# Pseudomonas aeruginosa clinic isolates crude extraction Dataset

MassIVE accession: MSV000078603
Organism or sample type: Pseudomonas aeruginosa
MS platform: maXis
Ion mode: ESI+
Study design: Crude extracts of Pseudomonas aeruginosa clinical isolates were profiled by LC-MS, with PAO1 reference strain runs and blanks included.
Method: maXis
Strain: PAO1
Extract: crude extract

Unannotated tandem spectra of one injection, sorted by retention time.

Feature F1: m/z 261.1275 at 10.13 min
#Product m/z	Relative
94.121	131
122.023	104
124.041	133
145.077	104
146.057	214
147.063	326
158.058	151
175.060	1000
176.064	363
177.064	100
186.117	102
188.032	168
188.070	338
189.068	125
190.141	106
201.099	98
203.077	98
208.108	112
214.122	108
218.099	127
232.111	108
234.112	228
244.110	127
246.110	108
246.997	131
248.128	243
255.093	102
261.131	531

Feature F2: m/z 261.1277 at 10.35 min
#Product m/z	Relative
64.993	79
70.086	103
105.865	79
115.055	95
118.059	88
133.830	107
144.897	88
146.059	85
147.067	167
148.066	87
157.038	82
165.067	95
165.894	82
175.059	1000
176.066	200
187.049	73
188.066	79
189.075	155
203.091	109
203.764	95
211.051	95
215.092	88
234.106	84
245.116	132
246.121	85
248.122	109
249.140	95
261.132	298

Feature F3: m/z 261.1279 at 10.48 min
#Product m/z	Relative
56.084	93
65.962	95
118.067	130
119.090	130
129.171	101
130.059	124
146.063	95
147.064	116
168.151	143
175.061	1000
175.134	122
176.059	107
181.825	109
186.057	103
187.052	101
188.067	388
190.020	103
199.095	109
203.100	124
206.093	217
217.081	85
233.100	186
234.112	109
247.124	89
248.005	87
248.126	194
258.149	114
261.131	112

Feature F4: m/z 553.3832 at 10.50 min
#Product m/z	Relative
263.192	80
264.198	47
313.177	1000
314.180	208
315.174	34
316.174	30
317.178	27
371.151	25
553.382	249

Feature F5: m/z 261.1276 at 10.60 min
#Product m/z	Relative
47.010	128
124.904	163
125.071	101
146.059	582
147.068	306
162.043	181
163.817	68
167.005	196
172.071	208
174.028	145
174.054	131
175.059	932
176.064	252
187.057	125
188.070	172
189.081	154
192.107	181
202.084	145
215.089	119
220.115	128
232.102	119
247.125	145
248.127	137
249.143	371
256.885	137
261.130	1000

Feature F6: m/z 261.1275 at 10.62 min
#Product m/z	Relative
77.022	99
97.061	96
118.063	101
118.962	109
120.044	111
128.047	94
130.054	99
133.047	136
144.043	147
144.077	117
147.067	182
148.070	109
149.074	107
158.057	128
175.059	1000
176.059	107
188.069	184
189.076	130
201.106	107
202.084	189
210.055	99
231.091	92
236.290	92
245.904	115
246.119	138
247.125	92
248.124	264
258.833	98

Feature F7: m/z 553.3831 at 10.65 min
#Product m/z	Relative
118.093	31
134.120	40
158.964	62
205.836	37
210.990	29
216.913	56
226.945	84
229.744	34
250.284	39
263.194	85
264.195	35
270.187	35
290.353	34
293.933	30
298.905	32
299.187	31
299.693	35
300.189	30
313.178	1000
314.180	107
315.180	76
532.037	32
550.420	35
550.626	45
551.348	53
551.527	33
551.609	31
553.385	163

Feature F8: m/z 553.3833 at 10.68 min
#Product m/z	Relative
135.002	62
158.961	93
184.938	51
213.006	69
216.922	59
217.081	114
226.956	63
235.176	51
244.136	58
263.190	57
264.193	65
286.189	61
288.184	65
312.176	70
313.177	1000
313.219	59
314.179	346
315.178	225
316.184	75
389.246	61
416.904	70
420.448	88
484.153	54
485.423	55
499.472	57
519.785	62
551.345	169
553.381	263

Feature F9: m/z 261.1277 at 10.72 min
#Product m/z	Relative
58.069	125
80.101	106
86.104	123
134.058	115
144.076	100
146.057	117
147.065	117
148.065	155
149.040	92
175.060	1000
176.064	295
177.064	123
184.079	104
185.082	123
188.067	391
189.073	112
202.082	106
233.111	123
234.115	96
235.139	149
243.083	90
245.116	110
246.110	98
247.123	188
248.133	288
249.146	84
255.856	121
261.125	362

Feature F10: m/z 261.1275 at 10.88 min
#Product m/z	Relative
47.947	196
62.899	202
95.057	150
117.968	185
133.051	193
145.924	155
146.067	223
147.064	440
162.050	158
172.107	144
174.871	138
175.061	1000
176.064	513
177.069	150
186.060	188
188.182	161
190.077	155
201.140	173
230.121	141
245.111	296
247.103	164
247.109	152
247.136	188
248.131	657
249.127	150
255.904	158
259.153	220
261.124	214

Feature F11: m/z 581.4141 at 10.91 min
#Product m/z	Relative
97.969	167
106.944	142
158.961	191
226.946	328
242.926	274
263.197	133
268.167	133
270.187	137
270.805	156
286.174	314
287.183	128
290.889	137
296.201	146
309.062	133
313.176	711
314.176	326
327.221	156
341.210	1000
342.212	342
398.869	200
417.147	133
466.861	133
467.871	149
543.072	181
578.435	340
579.354	130
579.439	133
581.416	344

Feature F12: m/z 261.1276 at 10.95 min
#Product m/z	Relative
47.963	76
59.920	101
103.931	74
116.047	101
134.058	106
146.054	69
147.063	170
155.061	107
157.198	106
159.071	96
161.130	109
170.972	86
174.078	92
175.061	1000
176.063	170
177.069	66
187.057	99
188.069	139
189.081	104
233.118	71
234.121	119
236.122	63
236.174	91
245.116	140
246.115	81
247.119	83
248.130	196
261.128	162

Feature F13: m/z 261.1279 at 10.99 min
#Product m/z	Relative
45.985	71
49.079	58
59.023	55
112.152	72
114.963	49
120.060	60
129.060	55
134.967	61
140.999	52
146.057	107
147.064	234
159.071	87
162.055	53
174.934	61
175.060	1000
176.065	247
177.068	61
186.087	69
187.054	50
188.067	194
189.072	54
200.106	144
202.087	64
207.096	61
230.112	61
241.195	55
247.134	66
248.124	94

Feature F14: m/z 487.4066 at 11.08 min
#Product m/z	Relative
60.970	121
128.144	114
139.029	92
142.112	112
144.926	110
147.956	114
149.020	92
158.958	110
200.951	121
202.822	130
217.080	116
219.016	116
226.937	94
240.912	92
267.910	103
279.891	103
306.264	132
308.894	97
312.298	154
330.887	198
332.129	141
363.948	101
373.042	101
374.043	116
375.046	97
407.053	145
480.257	114
487.406	1000

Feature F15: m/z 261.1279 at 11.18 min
#Product m/z	Relative
79.988	231
124.050	168
132.078	155
133.047	127
146.059	380
147.065	165
148.070	234
149.054	133
159.066	203
172.980	155
175.062	1000
176.063	421
181.972	174
186.064	206
187.060	203
187.082	155
188.069	354
188.125	158
189.081	161
200.098	158
214.099	187
224.129	165
226.078	117
245.116	165
246.124	190
248.127	259
249.129	196
261.129	687

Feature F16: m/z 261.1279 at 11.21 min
#Product m/z	Relative
79.900	60
130.062	94
133.061	122
134.056	61
136.076	88
144.044	91
146.057	143
146.128	75
147.065	113
159.066	73
168.071	66
172.076	75
175.059	1000
176.066	172
176.141	84
177.058	79
188.067	169
189.070	69
203.071	84
212.194	93
216.135	131
222.756	58
230.858	96
246.126	76
247.125	164
248.130	67
258.145	93
261.130	307

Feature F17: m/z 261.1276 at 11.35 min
#Product m/z	Relative
52.048	110
92.062	104
125.831	120
126.114	99
146.059	286
147.062	91
172.073	87
175.060	1000
176.063	103
187.057	91
188.068	176
189.073	137
190.078	149
213.061	81
217.127	91
226.245	143
231.094	104
242.151	126
243.943	130
245.114	106
246.123	95
247.127	97
248.130	112
249.005	83
249.130	120
250.945	83
259.121	101
261.130	412

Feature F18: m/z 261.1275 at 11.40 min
#Product m/z	Relative
142.848	146
146.056	109
147.063	277
148.072	125
155.802	125
158.074	106
161.150	152
162.050	115
165.802	115
174.012	136
174.054	115
175.060	1000
176.062	139
188.074	249
189.079	217
194.111	150
197.110	155
201.188	127
206.094	252
233.106	120
234.112	118
243.148	113
244.898	127
246.126	111
248.137	289
258.756	115
259.140	127
261.130	349

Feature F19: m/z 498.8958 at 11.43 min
#Product m/z	Relative
49.078	61
75.088	48
79.023	56
90.981	66
93.063	40
129.977	39
145.002	52
156.980	52
158.962	1000
159.966	52
176.974	53
219.983	63
225.116	48
226.948	486
230.925	49
230.979	51
260.159	47
298.919	42
322.857	51
323.859	52
328.193	40
344.679	50
388.034	47
457.254	59
457.318	43
496.316	127
497.327	92
497.389	85

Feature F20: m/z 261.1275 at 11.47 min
#Product m/z	Relative
51.950	80
55.010	97
56.909	96
94.034	79
95.053	88
108.944	73
146.052	94
147.061	170
148.111	86
154.895	105
158.896	97
175.060	1000
176.062	142
185.079	74
186.052	85
188.066	120
200.101	88
212.023	76
214.125	93
236.101	76
245.106	86
246.104	91
247.103	82
247.137	122
248.131	77
250.803	89
255.112	107
261.127	390

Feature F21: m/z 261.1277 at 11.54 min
#Product m/z	Relative
80.101	122
82.034	86
128.027	152
130.065	174
132.055	64
142.062	104
146.057	92
147.065	114
150.896	118
159.073	142
159.132	96
161.115	122
175.060	1000
175.948	108
176.063	327
181.911	78
186.131	114
187.084	112
188.066	305
190.081	106
202.081	108
224.001	76
234.113	82
234.871	92
237.003	86
243.937	102
245.125	132
248.123	174

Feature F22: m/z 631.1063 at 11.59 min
#Product m/z	Relative
66.943	58
102.139	48
150.979	46
158.960	141
178.820	46
190.970	50
217.098	48
226.949	1000
227.952	55
294.935	123
322.757	57
325.206	66
327.216	65
328.226	52
329.238	47
345.229	47
357.732	55
362.921	79
427.077	50
463.322	52
475.786	52
483.226	48
486.976	52
543.049	47
627.450	51
628.466	49
629.521	60
631.108	854

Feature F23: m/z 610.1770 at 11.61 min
#Product m/z	Relative
147.063	129
149.043	195
167.052	125
207.030	48
221.081	242
222.081	76
239.091	267
240.092	65
241.087	84
266.996	75
281.047	151
282.048	58
285.006	155
286.003	57
299.058	238
300.056	99
326.954	71
344.973	44
355.066	1000
356.066	386
357.062	202
358.058	72
400.978	111
402.983	49
415.032	112
416.033	50
418.992	64
489.044	57

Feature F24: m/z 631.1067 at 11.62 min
#Product m/z	Relative
138.828	58
157.942	38
158.960	109
182.956	46
202.941	51
217.075	40
218.113	52
225.917	38
226.763	38
226.948	1000
226.991	45
229.076	39
231.082	42
284.905	47
290.007	38
327.219	81
357.142	48
362.919	103
395.028	38
430.906	42
463.211	56
495.298	52
525.847	51
561.258	48
577.350	40
629.456	38
629.544	66
631.108	289

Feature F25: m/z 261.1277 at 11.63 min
#Product m/z	Relative
97.116	279
99.051	236
121.119	245
133.093	163
133.869	240
138.126	249
146.051	90
147.067	249
148.070	202
172.084	313
175.005	245
175.060	1000
176.067	257
176.117	112
186.055	189
188.065	154
189.076	245
190.078	185
217.271	150
231.145	167
233.100	189
245.085	185
245.121	262
246.119	472
247.119	249
248.125	236
259.204	232
261.128	952

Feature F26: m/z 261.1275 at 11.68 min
#Product m/z	Relative
91.955	107
105.027	117
112.956	95
120.051	99
126.933	124
131.063	113
146.055	138
147.068	126
148.072	103
161.075	103
174.049	113
174.974	132
175.059	1000
176.062	215
177.130	132
189.074	105
201.106	117
201.137	109
202.081	113
202.115	95
220.092	105
222.115	99
225.018	126
245.118	166
246.997	107
247.122	190
248.135	117
261.126	209

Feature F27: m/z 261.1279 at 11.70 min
#Product m/z	Relative
58.923	103
105.033	143
119.079	140
123.087	145
142.983	90
146.056	131
147.070	140
148.070	122
172.031	92
174.051	133
175.061	1000
176.065	216
188.074	156
189.067	113
198.167	120
204.807	170
220.987	99
230.088	122
232.087	166
232.143	110
244.116	113
245.116	90
246.112	195
247.000	122
247.133	103
248.126	129
259.150	92
261.130	274

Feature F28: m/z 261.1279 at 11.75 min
#Product m/z	Relative
82.946	139
100.059	125
112.918	152
122.097	136
132.032	139
140.169	141
147.066	158
154.999	152
158.062	144
160.056	127
161.049	147
162.174	114
170.096	139
172.073	147
175.059	1000
176.057	335
178.908	169
188.062	296
189.074	260
190.081	141
202.089	144
234.112	139
245.120	211
247.131	152
248.128	141
257.778	183
259.150	122
261.126	349

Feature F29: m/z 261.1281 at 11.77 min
#Product m/z	Relative
89.064	176
103.051	229
146.058	432
147.066	480
175.061	1000
176.064	427
186.055	269
187.063	238
188.067	273
188.092	88
188.144	154
189.059	238
189.078	225
200.994	207
203.137	225
241.081	154
245.116	167
246.114	247
247.122	211
248.132	211
259.111	167

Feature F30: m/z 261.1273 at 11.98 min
#Product m/z	Relative
67.931	173
79.920	63
80.096	76
123.955	123
129.981	104
133.056	119
145.081	91
147.077	132
172.076	108
175.061	1000
175.967	97
176.065	285
185.079	60
188.013	108
188.070	112
193.073	80
197.076	93
202.095	136
227.147	112
231.103	99
234.106	86
245.125	138
246.118	145
248.122	246
248.305	89
249.127	71
261.131	289

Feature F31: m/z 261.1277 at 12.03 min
#Product m/z	Relative
46.936	122
58.960	88
98.924	77
110.027	94
126.891	79
130.061	115
139.180	86
146.058	103
147.062	139
174.046	83
175.060	1000
176.058	171
180.123	73
183.936	137
188.066	344
189.078	109
190.075	77
202.086	102
217.107	137
218.084	86
229.073	75
241.044	102
244.114	145
245.114	175
248.128	242
249.143	90
259.117	102
261.130	252

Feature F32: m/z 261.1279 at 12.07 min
#Product m/z	Relative
48.029	125
103.962	151
113.068	238
120.073	183
130.067	142
134.010	154
139.030	148
147.066	267
158.100	145
159.063	189
174.106	128
175.060	1000
176.063	445
177.074	140
188.074	276
189.073	169
190.981	151
194.954	142
198.156	113
206.124	128
207.022	134
213.102	131
222.130	142
245.113	134
246.113	128
247.138	192
248.132	337
261.126	552

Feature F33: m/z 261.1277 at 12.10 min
#Product m/z	Relative
104.047	118
104.966	130
112.135	89
117.938	135
120.073	106
121.091	140
130.063	265
133.084	133
146.055	183
147.069	142
148.067	188
164.103	140
175.060	1000
176.070	149
187.057	113
188.069	275
202.157	161
203.148	125
230.155	101
233.100	207
245.119	268
247.135	101
248.092	96
248.131	243
259.131	137
261.125	465

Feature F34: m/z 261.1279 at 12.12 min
#Product m/z	Relative
75.959	123
94.933	157
133.072	142
134.879	159
144.077	116
146.055	137
147.068	104
148.072	123
162.053	149
165.062	133
172.073	164
175.060	1000
175.226	123
176.067	137
177.064	133
184.039	106
189.077	202
204.093	125
205.945	140
217.142	147
217.180	106
232.102	118
234.131	106
244.111	135
245.109	113
259.003	133
259.217	123
261.128	521

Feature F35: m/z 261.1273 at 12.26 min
#Product m/z	Relative
70.983	217
92.048	217
112.108	164
122.938	167
125.018	164
146.062	204
147.068	134
153.078	187
158.067	247
175.060	1000
176.066	348
176.091	187
188.069	204
189.069	164
200.104	187
223.133	187
233.094	164
234.109	204
237.297	254
244.095	144
245.113	197
245.141	147
246.115	161
247.119	164
247.886	147
248.131	174
258.785	144
261.128	863

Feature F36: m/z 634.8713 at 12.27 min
#Product m/z	Relative
91.909	32
110.020	35
129.981	30
130.990	40
134.088	32
158.962	199
172.117	43
226.901	34
226.949	1000
227.957	56
228.960	61
230.931	34
232.894	35
259.916	34
265.214	30
265.960	36
283.256	30
294.934	76
328.232	41
362.921	145
430.902	40
438.144	44
475.314	40
569.368	41
570.323	40
620.456	43
631.114	32
633.115	41

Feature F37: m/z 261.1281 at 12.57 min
#Product m/z	Relative
59.066	140
87.024	78
90.937	171
109.881	127
146.058	103
147.066	93
159.069	132
163.057	137
172.081	181
175.061	1000
175.126	96
176.063	282
177.066	101
186.046	106
187.063	83
188.068	152
189.070	93
202.089	101
222.112	142
232.099	147
233.112	88
234.112	116
244.117	98
245.116	127
248.126	354
249.127	109
251.295	111
261.128	504

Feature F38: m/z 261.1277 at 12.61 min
#Product m/z	Relative
110.907	134
111.900	144
118.063	118
121.058	114
130.051	146
146.057	107
147.065	196
158.060	123
159.063	125
159.099	116
160.094	116
169.081	112
173.095	109
174.078	116
175.061	1000
176.059	109
176.815	105
177.064	93
188.100	112
189.073	116
215.154	107
220.077	125
231.112	116
246.119	109
247.103	105
248.125	385
249.118	141
257.009	141

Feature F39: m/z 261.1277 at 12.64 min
#Product m/z	Relative
59.909	87
61.073	125
92.886	105
122.923	93
130.065	78
133.104	78
137.001	113
146.058	111
147.070	125
161.039	93
175.061	1000
176.070	195
187.052	95
188.068	145
189.077	221
202.036	76
202.081	107
206.162	109
226.132	89
233.100	107
234.110	111
245.116	111
246.114	133
248.127	314
249.121	87
249.147	99
259.121	85
261.131	350

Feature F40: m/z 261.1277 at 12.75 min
#Product m/z	Relative
130.063	138
131.067	158
145.046	205
146.058	189
147.067	172
149.120	195
150.132	192
159.081	185
170.018	192
174.051	141
175.059	1000
176.060	316
188.081	263
208.200	158
216.091	189
216.164	195
230.115	195
232.120	215
233.100	185
234.182	158
243.260	175
245.113	189
246.117	397
247.116	175
248.129	374
249.130	215
252.204	202
261.130	481

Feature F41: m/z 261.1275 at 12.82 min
#Product m/z	Relative
88.861	88
93.118	146
107.973	172
130.070	153
147.065	263
148.887	198
158.012	123
158.057	172
159.061	166
161.049	192
162.048	166
175.058	1000
176.065	409
186.090	214
188.065	503
189.073	159
204.068	172
204.096	227
204.759	175
207.996	149
213.799	231
215.124	130
232.108	156
233.109	166
234.923	88
245.128	136
247.113	218
248.129	162

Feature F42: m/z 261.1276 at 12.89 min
#Product m/z	Relative
105.050	106
106.119	148
122.100	153
146.061	153
146.997	153
147.060	131
155.061	148
159.064	143
162.050	146
163.884	118
172.071	151
173.910	148
175.060	1000
176.065	211
180.134	108
188.073	113
189.071	108
221.150	106
233.197	101
235.106	111
244.105	143
245.117	121
246.835	118
247.124	156
249.134	108
255.843	123
259.150	103
261.129	585

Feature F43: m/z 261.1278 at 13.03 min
#Product m/z	Relative
101.002	109
129.053	114
130.865	91
147.062	225
153.147	103
159.064	93
175.061	1000
176.063	196
177.061	95
177.101	112
181.080	103
186.049	72
187.046	91
188.070	103
189.084	130
190.075	101
194.058	95
196.100	93
202.081	107
218.099	130
232.105	84
240.001	84
244.105	91
245.110	86
247.136	126
248.128	179
249.123	107
261.126	362

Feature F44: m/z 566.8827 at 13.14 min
#Product m/z	Relative
55.006	80
87.909	97
142.057	87
144.082	110
150.193	72
155.204	89
158.962	138
224.922	69
226.948	1000
242.910	68
284.157	78
288.923	92
297.981	72
298.912	74
341.228	87
344.155	83
346.891	69
350.880	98
361.160	92
390.110	78
434.886	78
454.824	77
468.816	107
499.268	83
499.912	78
502.789	77
543.758	69
553.659	81

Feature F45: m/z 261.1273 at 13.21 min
#Product m/z	Relative
97.118	259
98.034	280
116.931	453
123.933	255
125.911	234
148.069	243
156.899	247
158.908	255
172.084	304
174.889	276
175.060	1000
176.915	239
180.938	272
188.068	263
190.945	263
194.918	239
196.871	243
196.942	280
200.920	370
201.087	276
202.086	239
202.870	255
213.926	255
222.934	276
240.933	259
250.980	247
252.191	259
258.939	276

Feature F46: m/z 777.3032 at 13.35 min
#Product m/z	Relative
98.030	79
188.234	102
310.673	75
333.657	105
345.008	114
348.010	133
383.133	92
385.105	91
405.002	243
407.009	101
411.082	101
421.035	1000
422.037	167
423.032	308
424.026	111
439.036	104
457.054	266
458.059	167
463.085	462
464.081	193
465.083	198
515.079	96
516.076	129
530.840	100
640.669	86
643.699	104
675.682	77
680.857	75

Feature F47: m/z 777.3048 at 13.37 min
#Product m/z	Relative
153.063	64
223.793	77
245.243	73
288.931	70
345.005	89
346.002	95
369.041	62
405.004	394
406.001	154
421.036	1000
422.034	361
423.032	161
424.030	154
431.954	78
439.048	356
440.036	108
458.050	93
463.085	605
463.159	72
464.085	268
465.074	252
465.122	67
466.086	79
489.767	66
506.120	68
515.079	89
516.082	92
648.370	62
